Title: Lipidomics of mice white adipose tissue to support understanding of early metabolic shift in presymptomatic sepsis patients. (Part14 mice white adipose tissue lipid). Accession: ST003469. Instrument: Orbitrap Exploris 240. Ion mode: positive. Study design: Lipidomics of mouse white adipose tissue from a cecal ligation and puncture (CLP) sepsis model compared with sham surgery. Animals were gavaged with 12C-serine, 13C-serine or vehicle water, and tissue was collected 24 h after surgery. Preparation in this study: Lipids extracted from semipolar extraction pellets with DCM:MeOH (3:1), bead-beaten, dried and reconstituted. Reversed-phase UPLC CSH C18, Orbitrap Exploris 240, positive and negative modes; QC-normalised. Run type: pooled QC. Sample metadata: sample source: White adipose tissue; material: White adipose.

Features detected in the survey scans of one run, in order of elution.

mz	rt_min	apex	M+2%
224.128	1.55	9.4e5	-
319.284	1.56	6.1e5	-
373.080	1.57	5.1e6	17
558.134	1.57	2.2e6	33
710.395	1.58	5.9e6	9
637.305	1.58	2.5e6	9
682.363	1.58	1.9e6	10
596.138	1.58	1.3e6	-
597.135	1.58	9.1e5	-
696.380	1.58	6.8e5	-
438.298	1.63	9.9e5	-
595.137	1.66	2.4e6	-
613.147	1.66	1.9e6	40
658.206	1.66	1.3e6	39
686.237	1.66	7.0e5	50
481.314	1.67	1.1e6	-
532.421	1.67	9.3e5	-
441.321	1.67	8.6e5	-
476.358	1.67	6.0e5	-
381.300	1.67	5.9e5	-
504.390	1.68	7.7e5	10
486.415	1.70	5.9e5	-
561.053	1.71	1.2e6	41
545.079	1.71	6.5e5	32
540.124	1.73	8.0e6	30
568.155	1.73	3.2e6	33
429.089	1.73	2.1e6	25
582.171	1.73	9.2e5	-
632.172	1.74	1.2e6	-
462.313	1.75	1.1e6	-
355.070	1.78	5.6e6	18
613.147	1.78	1.4e6	39
464.410	1.80	1.3e6	-
373.081	1.82	2.4e6	18
556.155	1.82	2.3e6	25
358.368	1.83	7.4e6	3
521.118	1.83	5.2e6	27
382.368	1.83	3.5e6	3
300.290	1.84	1.8e6	-
584.188	1.86	1.9e6	35
561.111	1.86	9.9e5	33
598.203	1.86	6.3e5	-
630.174	1.87	2.9e6	-
686.237	1.87	1.0e6	51
540.124	1.88	7.8e6	33
505.087	1.88	6.6e6	32
428.374	1.88	4.5e6	4
582.171	1.88	1.5e6	-
503.108	1.88	6.2e5	-
568.155	1.89	4.1e6	33
427.303	1.92	6.6e5	-
387.311	1.93	6.2e5	-
326.305	1.97	9.5e5	-
298.346	2.00	4.0e6	-
229.001	2.00	3.9e6	-
568.192	2.01	4.6e6	-
226.042	2.01	4.3e6	-
301.058	2.01	3.9e6	-
580.191	2.01	3.8e6	-
341.055	2.01	3.7e6	-
283.030	2.01	3.6e6	-
227.450	2.01	3.2e6	-
227.040	2.01	3.0e6	-
581.189	2.01	2.8e6	-
267.000	2.02	4.3e6	-
282.052	2.02	4.2e6	-
250.038	2.02	3.2e6	-
209.012	2.02	3.0e6	-
536.165	2.02	2.8e6	-
268.978	2.03	6.6e6	-
300.061	2.03	6.5e6	-
248.059	2.03	6.2e6	-
598.221	2.03	5.6e6	-
599.221	2.03	4.2e6	-
283.048	2.03	3.0e6	-
576.106	2.04	7.1e6	-
577.103	2.04	7.0e6	-
429.089	2.04	3.7e6	-
373.127	2.04	3.3e6	-
207.033	2.04	3.1e6	-
227.452	2.04	1.9e6	-
518.368	2.05	3.3e6	-
562.130	2.05	2.8e6	-
524.134	2.05	2.1e6	-
569.192	2.06	2.4e6	-
893.442	2.06	1.9e6	-
578.104	2.07	2.8e6	-
240.096	2.08	1.0e6	-
523.097	2.10	6.5e6	28
598.117	2.10	3.7e6	-
542.122	2.10	2.2e6	-
568.156	2.10	1.2e6	-
270.315	2.10	1.2e6	-
238.099	2.11	2.5e6	-
541.123	2.11	1.8e6	-
561.054	2.11	8.5e5	-
642.174	2.11	7.8e5	-
480.157	2.12	1.9e6	-
528.426	2.12	1.8e6	-
617.141	2.12	1.4e6	-
477.318	2.13	9.2e5	-
500.395	2.13	6.8e5	-
690.141	2.15	2.0e6	46
714.605	2.15	1.7e6	-
893.441	2.15	9.6e5	-
742.636	2.15	8.8e5	-
780.190	2.15	6.7e5	-
898.396	2.16	6.1e5	-
466.316	2.17	7.2e5	-
797.475	2.17	6.9e5	-
745.514	2.18	8.3e6	11
415.237	2.18	4.6e6	-
515.396	2.18	4.0e6	-
429.089	2.18	3.5e6	25
685.578	2.18	3.1e6	-
713.511	2.18	2.5e6	10
373.081	2.18	1.9e6	20
714.473	2.18	1.8e6	13
313.274	2.18	1.8e6	-
735.485	2.18	1.7e6	-
331.284	2.18	1.3e6	-
669.156	2.18	1.2e6	49
685.520	2.18	1.2e6	-
683.543	2.18	1.1e6	-
762.504	2.18	1.1e6	-
1037.772	2.18	8.4e5	-
712.514	2.18	6.5e5	-
897.396	2.18	5.9e5	-
707.503	2.19	3.5e6	11
690.533	2.19	3.2e6	-
241.074	2.19	1.5e6	-
717.545	2.19	1.3e6	-
630.173	2.19	1.3e6	-
712.590	2.19	8.3e5	-
798.426	2.19	6.0e5	-
706.507	2.20	8.1e5	-
483.225	2.20	6.9e5	-
533.280	2.20	5.9e5	-
597.116	2.23	5.4e6	-
599.114	2.23	2.5e6	-
579.105	2.23	2.4e6	41
472.363	2.23	1.5e6	-
528.426	2.23	7.7e5	-
201.112	2.23	7.0e5	-
375.096	2.24	3.6e6	-
228.196	2.24	1.4e6	-
408.308	2.24	9.3e5	-
476.217	2.25	7.5e6	21
505.087	2.25	4.8e6	31
431.159	2.25	2.3e6	17
490.232	2.25	1.1e6	-
459.415	2.25	8.9e5	-
285.010	2.25	8.6e5	-
575.105	2.25	7.6e5	-
431.384	2.26	9.6e5	-
718.172	2.27	3.6e6	41
595.137	2.27	8.1e5	-
658.206	2.27	7.2e5	-
695.097	2.27	5.9e5	-
732.188	2.28	1.3e6	45
711.070	2.28	1.0e6	48
568.155	2.29	6.1e6	31
561.053	2.29	2.1e6	32
582.171	2.29	1.7e6	20
545.079	2.29	1.2e6	-
746.203	2.29	7.7e5	59
558.152	2.29	7.0e5	-
521.117	2.30	1.2e6	-
489.055	2.30	8.1e5	39
522.116	2.30	7.0e5	-
522.204	2.31	6.0e5	27
445.120	2.32	5.3e6	-
494.173	2.32	1.9e6	23
447.118	2.32	1.2e6	-
477.146	2.32	7.6e5	26
900.500	2.33	9.0e5	-
463.131	2.36	5.2e6	-
424.415	2.36	1.8e6	-
480.157	2.37	4.5e6	25
547.083	2.37	2.1e6	28
687.166	2.37	1.5e6	39
760.256	2.37	1.2e6	56
415.037	2.37	1.0e6	23
732.225	2.37	9.2e5	67
709.149	2.37	6.9e5	44
373.081	2.37	5.8e5	-
669.156	2.38	1.5e6	48
630.174	2.38	1.2e6	33
725.122	2.38	5.8e5	57
466.426	2.39	1.9e6	-
597.116	2.40	5.4e6	43
579.106	2.40	3.1e6	37
214.918	2.40	1.8e6	-
449.152	2.40	1.7e6	-
465.127	2.40	1.6e6	49
683.387	2.40	1.5e6	27
984.609	2.40	1.2e6	24
764.426	2.40	1.2e6	-
210.110	2.40	1.2e6	-
371.240	2.40	1.0e6	-
